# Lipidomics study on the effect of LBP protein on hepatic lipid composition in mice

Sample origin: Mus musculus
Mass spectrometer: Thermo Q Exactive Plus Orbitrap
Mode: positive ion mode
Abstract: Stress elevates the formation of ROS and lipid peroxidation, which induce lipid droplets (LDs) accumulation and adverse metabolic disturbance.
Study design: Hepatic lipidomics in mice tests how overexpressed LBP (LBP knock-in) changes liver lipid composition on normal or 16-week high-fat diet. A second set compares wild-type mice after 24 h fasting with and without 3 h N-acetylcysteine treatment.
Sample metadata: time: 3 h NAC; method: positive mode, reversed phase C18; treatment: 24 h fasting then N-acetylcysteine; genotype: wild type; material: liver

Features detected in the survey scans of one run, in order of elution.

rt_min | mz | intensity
12.63 | 657.581 | 2.5e6
12.63 | 201.163 | 2.3e6
12.63 | 831.693 | 1.4e6
12.63 | 227.179 | 1.0e6
12.63 | 643.526 | 1.0e6
12.63 | 631.495 | 9.6e5
12.63 | 389.304 | 8.1e5
12.63 | 686.608 | 7.2e5
12.63 | 214.172 | 7.2e5
12.63 | 283.205 | 6.4e5
12.65 | 1136.802 | 2.3e6
12.65 | 679.562 | 1.2e6
12.65 | 912.705 | 1.0e6
12.67 | 852.682 | 8.4e6
12.67 | 688.621 | 5.6e6
12.67 | 798.680 | 2.6e6
12.67 | 903.819 | 1.3e6
12.67 | 762.595 | 8.9e5
12.67 | 714.603 | 8.7e5
12.67 | 874.664 | 7.0e5
12.69 | 810.636 | 2.8e6
12.69 | 786.681 | 1.7e6
12.71 | 690.602 | 1.2e7
12.71 | 735.733 | 5.4e6
12.71 | 695.558 | 4.4e6
12.71 | 721.717 | 3.7e6
12.71 | 670.610 | 3.6e6
12.71 | 678.650 | 2.5e6
12.71 | 692.665 | 1.7e6
12.71 | 711.532 | 1.4e6
12.71 | 718.633 | 1.3e6
12.71 | 679.671 | 1.3e6
12.71 | 759.638 | 1.1e6
12.71 | 856.676 | 1.0e6
12.71 | 749.749 | 6.5e5
12.73 | 640.623 | 6.3e6
12.73 | 918.693 | 4.4e6
12.73 | 652.587 | 3.3e6
12.73 | 657.545 | 1.7e6
12.73 | 1290.199 | 1.6e6
12.73 | 658.541 | 1.5e6
12.73 | 672.567 | 1.5e6
12.73 | 662.606 | 1.3e6
12.73 | 673.572 | 1.2e6
12.73 | 707.703 | 1.0e6
12.76 | 834.636 | 3.3e6
12.76 | 926.814 | 9.1e5
12.76 | 1264.184 | 8.3e5
12.76 | 669.543 | 7.9e5
12.78 | 590.586 | 1.2e7
12.78 | 709.717 | 2.8e6
12.78 | 744.591 | 2.2e6
12.78 | 695.702 | 2.0e6
12.78 | 652.634 | 1.6e6
12.78 | 646.553 | 1.3e6
12.78 | 824.701 | 1.1e6
12.78 | 732.586 | 8.3e5
12.78 | 725.605 | 7.5e5
12.78 | 681.686 | 7.3e5
12.80 | 692.582 | 1.5e6
12.80 | 720.612 | 9.3e5
12.82 | 854.697 | 3.9e6
12.82 | 904.828 | 1.1e6
12.82 | 682.608 | 1.0e6
12.82 | 829.718 | 1.0e6
12.84 | 808.620 | 6.9e6
12.84 | 653.474 | 4.3e6
12.84 | 676.551 | 3.7e6
12.84 | 660.628 | 2.9e6
12.84 | 758.605 | 2.7e6
12.84 | 718.598 | 2.0e6
12.84 | 836.643 | 1.7e6
12.84 | 732.616 | 1.0e6
12.84 | 669.449 | 9.9e5
12.84 | 928.830 | 7.9e5
12.86 | 844.677 | 1.1e7
12.86 | 830.707 | 8.5e6
12.86 | 618.617 | 3.8e6
12.86 | 1000.765 | 9.3e5
12.86 | 580.565 | 6.3e5
12.89 | 828.681 | 7.0e6
12.89 | 825.681 | 3.4e6
12.89 | 764.522 | 2.7e6
12.89 | 1150.804 | 1.9e6
12.89 | 764.572 | 1.9e6
12.89 | 848.769 | 1.1e6
12.89 | 508.544 | 9.1e5
12.89 | 255.210 | 8.3e5
12.89 | 927.818 | 7.2e5
12.89 | 740.522 | 7.2e5
12.91 | 656.594 | 1.1e7
12.91 | 818.661 | 6.6e6
12.91 | 760.620 | 3.9e6
12.91 | 734.605 | 3.2e6
12.91 | 735.732 | 2.9e6
12.91 | 898.783 | 2.8e6
12.91 | 721.717 | 2.4e6
12.91 | 813.547 | 1.6e6
12.91 | 569.491 | 1.3e6
12.91 | 836.543 | 1.2e6
12.91 | 924.799 | 1.1e6
12.91 | 679.563 | 9.4e5
12.91 | 897.773 | 9.2e5
12.91 | 672.568 | 9.2e5
12.91 | 577.517 | 7.5e5
12.91 | 358.367 | 7.3e5
12.91 | 784.621 | 6.6e5
12.93 | 996.730 | 4.6e6
12.93 | 870.693 | 2.9e6
12.93 | 674.608 | 2.6e6
12.93 | 603.532 | 2.6e6
12.93 | 956.737 | 2.4e6
12.93 | 863.697 | 2.1e6
12.93 | 648.592 | 1.7e6
12.93 | 650.642 | 1.4e6
12.93 | 653.548 | 1.1e6
12.93 | 369.351 | 1.0e6
12.93 | 563.539 | 9.5e5
12.95 | 1216.064 | 1.1e7
12.95 | 635.501 | 5.5e6
12.95 | 313.273 | 2.7e6
12.95 | 920.708 | 1.2e6
12.95 | 850.782 | 1.0e6
12.95 | 391.283 | 8.6e5
12.99 | 1434.217 | 2.7e6
12.99 | 847.723 | 2.1e6
12.99 | 816.284 | 1.4e6
13.01 | 203.928 | 1.3e7
13.01 | 204.172 | 1.2e7
13.01 | 204.178 | 6.5e6
13.01 | 853.655 | 5.8e6
13.01 | 1642.886 | 2.0e6
13.01 | 810.639 | 1.9e6
13.01 | 1234.535 | 1.6e6
13.01 | 577.423 | 1.4e6
13.01 | 1245.028 | 1.3e6
13.01 | 509.362 | 1.3e6
13.01 | 399.252 | 1.2e6
13.01 | 1652.873 | 1.1e6
13.01 | 204.674 | 6.7e5
13.03 | 894.693 | 1.0e7
13.03 | 772.623 | 1.0e7
13.03 | 765.523 | 2.9e6
13.03 | 301.230 | 2.3e6
13.03 | 1652.373 | 1.8e6
13.03 | 645.487 | 1.5e6
13.03 | 467.315 | 1.2e6
13.03 | 535.378 | 1.1e6
13.03 | 690.601 | 1.1e6
13.03 | 455.314 | 8.7e5
13.03 | 209.417 | 7.0e5
13.05 | 666.603 | 9.5e6
13.05 | 749.547 | 8.7e6
13.05 | 1460.231 | 3.2e6
13.05 | 341.304 | 2.9e6
13.05 | 339.289 | 2.7e6
13.05 | 605.548 | 2.6e6
13.05 | 771.604 | 2.1e6
13.05 | 623.561 | 1.2e6
13.05 | 784.621 | 1.1e6
13.05 | 441.300 | 1.1e6
13.07 | 645.542 | 1.1e7
13.07 | 661.516 | 2.9e6
13.07 | 1268.094 | 1.9e6
13.09 | 694.596 | 2.5e6
13.09 | 838.182 | 6.5e5
13.11 | 636.630 | 1.6e6
13.11 | 751.555 | 1.4e6
13.11 | 905.667 | 1.4e6
13.11 | 812.652 | 8.7e5
13.11 | 722.629 | 6.4e5
13.14 | 671.560 | 2.1e6
13.14 | 720.613 | 1.5e6
13.14 | 832.583 | 1.0e6
13.14 | 780.549 | 7.6e5
13.16 | 638.608 | 2.2e6
13.16 | 610.613 | 1.7e6
13.16 | 580.602 | 1.6e6
13.16 | 620.598 | 1.4e6
13.16 | 629.548 | 1.1e6
13.16 | 904.829 | 1.0e6
13.16 | 924.799 | 7.0e5
13.18 | 764.572 | 1.5e6
13.18 | 680.481 | 7.4e5
13.18 | 928.829 | 6.8e5
13.20 | 692.618 | 1.6e6
13.22 | 692.666 | 9.4e6
13.22 | 870.693 | 8.4e6
13.22 | 686.585 | 6.1e6
13.22 | 706.681 | 4.5e6
13.22 | 301.224 | 1.7e6
13.22 | 648.330 | 1.6e6
13.22 | 786.636 | 1.5e6
13.22 | 1342.308 | 1.4e6
13.22 | 1334.206 | 1.1e6
13.22 | 707.704 | 8.5e5
13.22 | 734.570 | 7.4e5
13.24 | 693.688 | 9.6e6
13.24 | 612.608 | 9.1e6
13.24 | 721.717 | 7.7e6
13.24 | 264.268 | 5.0e6
13.24 | 773.653 | 3.8e6
13.24 | 301.228 | 2.3e6
13.24 | 282.278 | 2.0e6
13.24 | 600.608 | 1.4e6
13.24 | 638.570 | 1.2e6
13.24 | 708.706 | 1.1e6
13.26 | 654.638 | 6.1e6
13.28 | 594.581 | 1.2e6
13.30 | 976.764 | 1.2e6
13.30 | 802.631 | 1.1e6
13.30 | 843.729 | 8.1e5
13.32 | 709.717 | 8.9e6
13.32 | 695.700 | 3.3e6
13.32 | 586.592 | 3.0e6
13.32 | 660.570 | 2.1e6
13.34 | 666.651 | 4.8e6
13.34 | 667.671 | 3.2e6
13.34 | 674.645 | 2.6e6
13.34 | 680.665 | 2.1e6
13.34 | 1434.301 | 1.1e6
13.34 | 1460.315 | 8.6e5
13.34 | 844.728 | 7.8e5
13.34 | 1102.804 | 7.6e5
13.36 | 696.628 | 7.6e6
13.36 | 724.660 | 2.7e6
13.36 | 1456.284 | 2.4e6
13.36 | 423.361 | 1.9e6
13.36 | 1624.385 | 1.6e6
13.36 | 904.713 | 1.4e6
13.36 | 203.171 | 1.3e6
13.36 | 656.634 | 9.0e5
13.36 | 203.177 | 8.1e5
13.36 | 203.422 | 7.3e5
13.36 | 1648.372 | 7.2e5
13.36 | 913.816 | 6.6e5
13.38 | 906.258 | 7.4e6
13.38 | 907.258 | 7.3e6
13.38 | 850.651 | 1.9e6
13.38 | 1482.299 | 1.6e6
13.38 | 857.754 | 1.5e6
13.38 | 766.705 | 6.5e5
13.38 | 701.584 | 6.4e5
13.38 | 750.557 | 6.3e5
13.40 | 839.696 | 2.1e6
13.40 | 904.828 | 1.1e6
13.40 | 765.575 | 8.9e5
13.40 | 832.677 | 8.4e5
13.40 | 926.815 | 8.1e5
13.40 | 1030.785 | 6.3e5
13.42 | 988.765 | 1.8e6
13.44 | 626.590 | 1.5e6
13.44 | 758.607 | 6.2e5
13.49 | 861.740 | 1.4e6
13.49 | 676.623 | 9.6e5
13.49 | 793.556 | 8.7e5
13.49 | 358.367 | 6.3e5
13.51 | 851.696 | 5.1e6
13.51 | 633.542 | 2.4e6
13.51 | 824.654 | 2.0e6
13.51 | 207.426 | 8.7e5
13.51 | 881.756 | 7.0e5
13.51 | 922.782 | 6.4e5
13.53 | 1071.907 | 3.4e6
13.53 | 663.453 | 2.8e6
13.53 | 547.448 | 1.8e6
13.53 | 680.479 | 1.6e6
13.53 | 383.330 | 8.9e5
13.55 | 270.211 | 5.5e6
13.55 | 659.557 | 2.3e6
13.55 | 654.603 | 1.5e6
13.55 | 239.178 | 1.2e6
13.55 | 1066.951 | 1.0e6
13.55 | 541.461 | 9.9e5
13.55 | 210.133 | 9.1e5
13.55 | 619.526 | 6.5e5
13.57 | 214.172 | 6.9e6
13.57 | 267.211 | 5.6e6
13.57 | 268.942 | 3.5e6
13.57 | 241.195 | 2.6e6
13.57 | 269.514 | 2.4e6
13.57 | 254.203 | 2.3e6
13.57 | 524.455 | 2.0e6
13.57 | 215.179 | 1.8e6
13.57 | 270.414 | 1.8e6
13.57 | 200.151 | 1.7e6
13.57 | 268.046 | 1.6e6
13.57 | 226.171 | 1.0e6
13.57 | 856.713 | 9.7e5
13.57 | 726.639 | 8.6e5
13.59 | 569.455 | 3.6e6
13.59 | 523.450 | 3.2e6
13.59 | 211.148 | 1.2e6
13.59 | 548.539 | 1.2e6
13.60 | 537.445 | 2.9e6
13.60 | 688.599 | 2.5e6
13.60 | 708.696 | 1.7e6
13.60 | 551.481 | 1.2e6
13.60 | 285.221 | 1.2e6
13.63 | 700.623 | 4.2e6
13.63 | 694.682 | 2.9e6
13.63 | 705.578 | 2.8e6
13.63 | 683.596 | 1.3e6
13.65 | 804.682 | 2.3e6
13.65 | 694.598 | 2.3e6
13.65 | 391.283 | 1.2e6
13.65 | 641.511 | 6.3e5
13.67 | 658.610 | 1.1e7
13.67 | 768.552 | 3.9e6
13.67 | 681.578 | 3.9e6
13.67 | 813.684 | 2.8e6
13.67 | 676.623 | 2.4e6
13.67 | 808.580 | 1.6e6
13.67 | 1030.783 | 1.0e6
13.67 | 740.522 | 9.3e5
13.67 | 849.771 | 8.3e5
13.67 | 744.553 | 8.2e5
13.67 | 903.740 | 7.4e5
13.67 | 851.786 | 6.5e5
13.68 | 826.711 | 1.7e6
13.68 | 793.555 | 1.0e6
13.68 | 536.575 | 9.0e5
13.68 | 720.612 | 7.8e5
13.68 | 1047.808 | 7.7e5
13.71 | 880.709 | 1.4e6
13.71 | 789.614 | 1.2e6
13.71 | 813.546 | 1.1e6
13.71 | 765.525 | 1.0e6
13.73 | 848.768 | 1.2e6
13.73 | 879.741 | 1.1e6
13.73 | 750.751 | 8.5e5
13.73 | 812.609 | 6.9e5
13.75 | 644.633 | 7.9e6
13.75 | 819.624 | 2.2e6
13.75 | 835.601 | 2.2e6
13.75 | 690.636 | 2.1e6
13.75 | 763.764 | 1.8e6
13.75 | 904.757 | 7.9e5
13.77 | 896.768 | 1.9e6
13.77 | 792.552 | 1.6e6
13.77 | 784.644 | 1.4e6
13.77 | 926.815 | 1.3e6
13.77 | 850.783 | 1.2e6
13.77 | 785.647 | 1.1e6
13.77 | 924.799 | 1.1e6
13.77 | 812.653 | 9.2e5
13.77 | 1320.244 | 8.2e5
13.77 | 766.534 | 8.1e5
13.77 | 906.769 | 7.8e5
13.77 | 870.752 | 7.5e5
13.77 | 1054.803 | 6.8e5
13.79 | 758.628 | 1.3e6
13.79 | 928.829 | 1.0e6
13.79 | 836.541 | 9.3e5
13.79 | 765.576 | 9.2e5
13.79 | 922.782 | 9.1e5
13.79 | 638.572 | 8.5e5
13.79 | 786.637 | 8.0e5
13.79 | 750.557 | 6.7e5
13.81 | 681.690 | 5.8e6
13.81 | 680.666 | 5.3e6
13.81 | 674.584 | 5.0e6
13.81 | 709.718 | 4.8e6
13.81 | 694.682 | 3.3e6
13.81 | 600.608 | 2.6e6
13.81 | 264.268 | 1.8e6
13.81 | 788.611 | 1.1e6
13.81 | 746.628 | 9.7e5
13.81 | 836.649 | 8.9e5
13.83 | 726.598 | 8.5e5
13.86 | 826.711 | 5.8e6
13.86 | 702.638 | 2.3e6
13.86 | 808.701 | 1.0e6
13.88 | 685.610 | 1.5e6
13.88 | 730.670 | 7.3e5
13.90 | 1002.781 | 1.4e6
13.90 | 832.735 | 7.1e5
13.92 | 846.693 | 4.5e6
13.92 | 788.652 | 9.3e5
13.92 | 724.643 | 6.8e5
13.94 | 267.210 | 2.4e6
13.94 | 696.612 | 1.9e6
13.94 | 1283.178 | 1.6e6
13.94 | 608.597 | 1.1e6
13.97 | 607.565 | 9.9e6
13.97 | 482.953 | 5.0e6
13.97 | 964.898 | 2.1e6
13.97 | 722.628 | 1.9e6
13.97 | 872.709 | 1.9e6
13.97 | 715.544 | 1.3e6
13.97 | 652.659 | 9.8e5
13.97 | 1006.782 | 8.8e5
13.97 | 605.548 | 8.1e5
13.97 | 1230.116 | 7.3e5
13.97 | 1023.809 | 6.4e5
13.99 | 1272.126 | 1.0e7
13.99 | 663.532 | 6.5e6
13.99 | 341.304 | 3.8e6
13.99 | 668.619 | 1.5e6
13.99 | 676.623 | 8.9e5
